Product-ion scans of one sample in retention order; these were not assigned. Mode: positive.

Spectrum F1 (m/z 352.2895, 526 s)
strong (>30%): 184.0730 264.2679
medium (5-30%): 86.0963 124.9988 185.0766 265.2712
weak (<5%): 256.2620

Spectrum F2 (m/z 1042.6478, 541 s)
strong (>30%): 577.5195 578.5229
medium (5-30%): 152.0701 220.0358 466.1320 579.5284 796.5477 797.5549 1042.6377
weak (<5%): 184.0741 239.2442 250.0470 265.2523 286.0696 368.1537 430.1139 448.1234 467.1406 575.5037 798.5412 826.5620 827.5519 844.5746 1006.6237 1024.6381 1025.6339

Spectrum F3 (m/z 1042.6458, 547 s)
strong (>30%): 577.5193 578.5229
medium (5-30%): 152.0696 220.0367 466.1341 579.5255 796.5518 797.5525 1042.6354
weak (<5%): 250.0453 268.0578 350.1433 430.1103 448.1227 575.5132 798.5481 826.5600 844.5624 1006.6078 1007.6238 1024.6346

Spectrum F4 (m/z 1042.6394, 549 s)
strong (>30%): 577.5204 578.5232
medium (5-30%): 152.0700 220.0370 466.1324 579.5249 796.5479 797.5508 1042.6407
weak (<5%): 184.0734 250.0486 268.0591 430.1108 448.1230 575.4974 798.5516 826.5510 844.5687 1006.6302 1007.6304 1024.6335 1025.6256

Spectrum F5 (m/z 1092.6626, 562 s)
strong (>30%): 627.5344 628.5378
medium (5-30%): 152.0701 220.0371 341.3057 448.1190 466.1326 496.3588 629.5432 846.5614 847.5683 1092.6600
weak (<5%): 184.0770 203.1807 250.0465 268.0575 342.3113 350.1474 430.1133 467.1390 497.3546 848.5670 876.5768 877.5821 894.5836 895.5989 1056.6364 1074.6548 1075.6541

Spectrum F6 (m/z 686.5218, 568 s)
strong (>30%): 184.0730 262.2533
medium (5-30%): 250.2532 263.2531 280.2636 306.2733 476.4495 488.4490 489.4527 506.4568 507.4619 549.4383 549.4898 665.6185

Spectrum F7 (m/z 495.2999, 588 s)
strong (>30%): 495.2999
weak (<5%): 184.0769 492.5566 493.5430

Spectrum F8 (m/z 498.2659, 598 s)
strong (>30%): 495.5687
medium (5-30%): 184.0772 494.5674 496.5734

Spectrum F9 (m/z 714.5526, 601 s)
strong (>30%): 184.0731 262.2526 575.5052
medium (5-30%): 233.2264 245.2275 250.2541 263.2567 272.2586 280.2630 306.2787 516.4799 517.4827 518.4948 534.4876 576.5038 696.5419
weak (<5%): 97.1017 109.1011 123.1153 137.1293 163.1488 185.0754 251.2614 263.2199 264.2586 313.2761 476.3191 504.4755 505.4742 535.4837 571.4759 697.5290

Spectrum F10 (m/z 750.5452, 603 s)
strong (>30%): 146.9821 184.0733 387.2906 388.2931 571.4693 695.4626
medium (5-30%): 95.0864 135.1158 185.0760 266.2857 279.2688 364.2614 549.4894 550.4937 572.4667 609.5280 610.5319 611.5393 696.4674
weak (<5%): 86.0969 97.0648 105.0709 119.0880 121.1008 124.9999 164.9931 203.1795 284.2969 356.2973 359.2564 365.2674 389.2924 439.2195 606.5551 607.5648 612.5379

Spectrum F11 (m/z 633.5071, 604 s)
strong (>30%): 633.5077
medium (5-30%): 355.2847 377.2664 383.3152 405.2969 439.3792 461.3666 467.4059
weak (<5%): 85.1023 127.1126 155.1419 184.0739 356.2863 411.3490 433.3272 440.3805 489.3962

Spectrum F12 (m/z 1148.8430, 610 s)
strong (>30%): 184.0732 758.5696 780.5503 781.5556
medium (5-30%): 146.9818 185.0759 597.4869 721.4775 722.4853 759.5731 760.5763 782.5609
weak (<5%): 575.5038 598.4907

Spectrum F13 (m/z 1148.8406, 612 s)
strong (>30%): 184.0732 758.5696 780.5526
medium (5-30%): 146.9811 597.4846 721.4790 722.4841 759.5743 760.5784 781.5557 782.5554
weak (<5%): 185.0769 575.5037 598.4875 783.5626

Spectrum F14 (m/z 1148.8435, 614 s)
strong (>30%): 184.0731 758.5708 780.5516
medium (5-30%): 146.9812 185.0758 597.4860 721.4777 722.4814 759.5737 781.5560 782.5604
weak (<5%): 86.0969 575.5010 598.4871 760.5779

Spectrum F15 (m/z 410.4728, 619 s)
strong (>30%): 410.4728
medium (5-30%): 125.0027 163.0148 184.0723 189.0067 190.9999
weak (<5%): 86.0951 131.0001 140.9821 142.9995 153.0199 155.0036 156.9941 170.9971 174.9877 181.0226 183.0341 186.2197 195.0309 199.0022 203.0216 205.0261 239.0619 242.2865

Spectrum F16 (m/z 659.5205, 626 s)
strong (>30%): 659.5219
medium (5-30%): 355.2878 356.2859 377.2665 521.4549
weak (<5%): 183.1725 184.0726 355.2568 409.3261 437.3692 465.3954 543.4373 544.4445

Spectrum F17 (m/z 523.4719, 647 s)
strong (>30%): 523.4724
medium (5-30%): 239.2349 270.3112 521.5804

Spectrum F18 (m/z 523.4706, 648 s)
strong (>30%): 523.4775
medium (5-30%): 123.1152 211.2091 381.3270 520.5795

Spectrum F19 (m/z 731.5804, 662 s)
strong (>30%): 184.0733 731.5814
medium (5-30%): 313.2719 321.2425 337.2743 383.3139 447.3076 575.5031 728.0112 728.5321
weak (<5%): 83.0852 123.1106 184.0437 381.3049 407.3180 409.3247 411.3448 435.3442 576.5150 587.5107 643.5626 644.5392 728.4519 729.0144

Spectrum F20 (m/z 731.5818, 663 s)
strong (>30%): 184.0730 731.5789
medium (5-30%): 313.2760 321.2382 383.3195 407.3145 447.3043 575.5005 643.5385 728.0172
weak (<5%): 123.1172 185.0776 263.2394 337.2744 339.1598 409.3123 435.3585 576.5018 587.5457 711.4984 728.5095

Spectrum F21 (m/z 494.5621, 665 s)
strong (>30%): 494.5635
medium (5-30%): 492.5497
weak (<5%): 242.2476 242.2836 243.2528 256.2621 270.2776 284.2887

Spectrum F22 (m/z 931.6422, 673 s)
strong (>30%): 931.6402
weak (<5%): 117.0893 157.1236 175.1300 186.1294 206.1414 233.1697 244.1681 326.0650 447.2997 505.3401 533.3380 563.3833 591.3701 621.4133 679.4729 680.4710 737.5128 765.4970 795.5419 796.5485 929.1318

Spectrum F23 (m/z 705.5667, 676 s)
strong (>30%): 705.5653
medium (5-30%): 155.0648 184.0750 239.2358 355.2852 407.3175 409.3284 449.3251 551.5054 552.5045 573.4855 574.4956 601.5173 703.5552
weak (<5%): 410.3370 450.3279 553.5114 579.5280 602.5306

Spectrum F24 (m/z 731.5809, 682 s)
strong (>30%): 184.0723 731.5817
medium (5-30%): 475.3396 578.5194 599.4966 729.5633
weak (<5%): 237.1415 313.2708 577.5204 579.5241 600.5075 728.5087

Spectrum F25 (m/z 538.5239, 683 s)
strong (>30%): 264.2693
medium (5-30%): 252.2672 265.2726 282.2784 283.2827
weak (<5%): 253.2716 266.2768 300.2931 520.5128 535.3256 536.6082

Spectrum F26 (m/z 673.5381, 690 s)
strong (>30%): 673.5389
medium (5-30%): 369.3025 391.2828 563.4984
weak (<5%): 109.1008 409.3286

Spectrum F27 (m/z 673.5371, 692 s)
strong (>30%): 673.5392
medium (5-30%): 369.3022 563.5001
weak (<5%): 391.2840 409.3320 410.3431 431.3183 564.5029 575.4966 585.4908 586.4825

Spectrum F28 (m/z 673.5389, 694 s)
strong (>30%): 673.5383
medium (5-30%): 369.3020 563.4987 575.5045
weak (<5%): 391.2892 409.3304 431.2963 535.4723 564.5130 576.5144 670.4346

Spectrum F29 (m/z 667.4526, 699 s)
strong (>30%): 667.4517
medium (5-30%): 380.2476 409.2688
weak (<5%): 389.2518 496.3286 563.5024

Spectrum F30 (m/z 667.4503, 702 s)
strong (>30%): 667.4538
medium (5-30%): 117.0943 395.3153
weak (<5%): 563.3826

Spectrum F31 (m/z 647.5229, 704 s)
strong (>30%): 264.2693 647.5235
medium (5-30%): 252.2691 265.2742 282.2791 369.3018 383.3160 391.2826 537.4874 538.4969 559.4663 630.6201
weak (<5%): 95.0846 109.0987 253.2656 283.2809 370.3030 384.3153 405.2972 406.3043 539.5003 560.4749 612.6086 631.6176

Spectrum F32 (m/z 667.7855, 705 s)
strong (>30%): 667.7878
medium (5-30%): 369.2997 409.3278 563.5084
weak (<5%): 95.0846 383.3184 621.4104

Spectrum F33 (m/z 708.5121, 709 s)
strong (>30%): 495.2668 551.3297 552.3331 607.3915 608.3949 663.4548 664.4580
medium (5-30%): 439.2039 496.2690 497.2749 553.3340 609.3963 665.4566
weak (<5%): 440.2173 551.2102 708.5082

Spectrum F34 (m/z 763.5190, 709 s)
strong (>30%): 101.0707 184.0732
medium (5-30%): 102.0740 164.0075 185.0776 459.2520 625.5207 723.4977 759.6060 760.6127 761.6282
weak (<5%): 59.0630 98.0705 120.9660 186.0779 457.2336 603.5349 699.5612 724.4933

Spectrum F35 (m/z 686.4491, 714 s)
strong (>30%): 686.4503
medium (5-30%): 87.0419 670.7781 671.1252 683.4378

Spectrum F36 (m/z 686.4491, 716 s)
strong (>30%): 686.4465
medium (5-30%): 389.2525 394.2413 409.2679 475.2840 510.8300 671.4604 683.4301 684.4431

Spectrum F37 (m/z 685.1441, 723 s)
strong (>30%): 380.2512 683.4319

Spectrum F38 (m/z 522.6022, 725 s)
strong (>30%): 522.5972
medium (5-30%): 520.5472 520.5839
weak (<5%): 270.3188 381.3263 519.5377 520.3618

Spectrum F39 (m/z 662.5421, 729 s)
strong (>30%): 662.5416
medium (5-30%): 155.1449 383.3163 405.2971 411.3478 433.3322 439.3757 461.3562 467.4104 468.4134 489.3947 495.4447 517.4288
weak (<5%): 127.1100 183.1730 384.3192 406.2990 490.3990

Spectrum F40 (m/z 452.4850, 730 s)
strong (>30%): 452.4849
medium (5-30%): 200.2027
weak (<5%): 228.2330

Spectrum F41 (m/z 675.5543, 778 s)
strong (>30%): 675.5527
medium (5-30%): 99.0827 397.3318 398.3292 537.4902 538.4919 559.4865 673.5308

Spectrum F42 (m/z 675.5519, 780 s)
strong (>30%): 675.5555
medium (5-30%): 419.3157 537.4857 673.5378
weak (<5%): 425.3570 433.3364

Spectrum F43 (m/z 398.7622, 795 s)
strong (>30%): 337.2058
medium (5-30%): 86.0963 115.9616 116.9680 117.9576 125.0000 133.9689 151.9783 163.0129 184.0725 313.2009 319.1942 320.1955 331.2149 335.1680 337.1436 338.2082 339.2151 355.2179 356.2126 357.2318
weak (<5%): 149.9799 177.9801 228.9875 393.9830

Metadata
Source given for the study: food metagenome
Mass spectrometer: maXis
Preparation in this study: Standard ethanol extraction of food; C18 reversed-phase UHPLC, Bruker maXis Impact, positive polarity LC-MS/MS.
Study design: Untargeted LC-MS/MS metabolomics of a plate of diverse complex food samples from the Global FoodOmics project. Each run is a different food item extracted with ethanol; no treatment comparison is designed.
Method: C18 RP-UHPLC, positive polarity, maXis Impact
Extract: ethanol
Material: food
Dataset: GFOP - Food - Plate9 complex
Keywords: Global FoodOmics, GFOP, food, complex, metabolome, microbiome
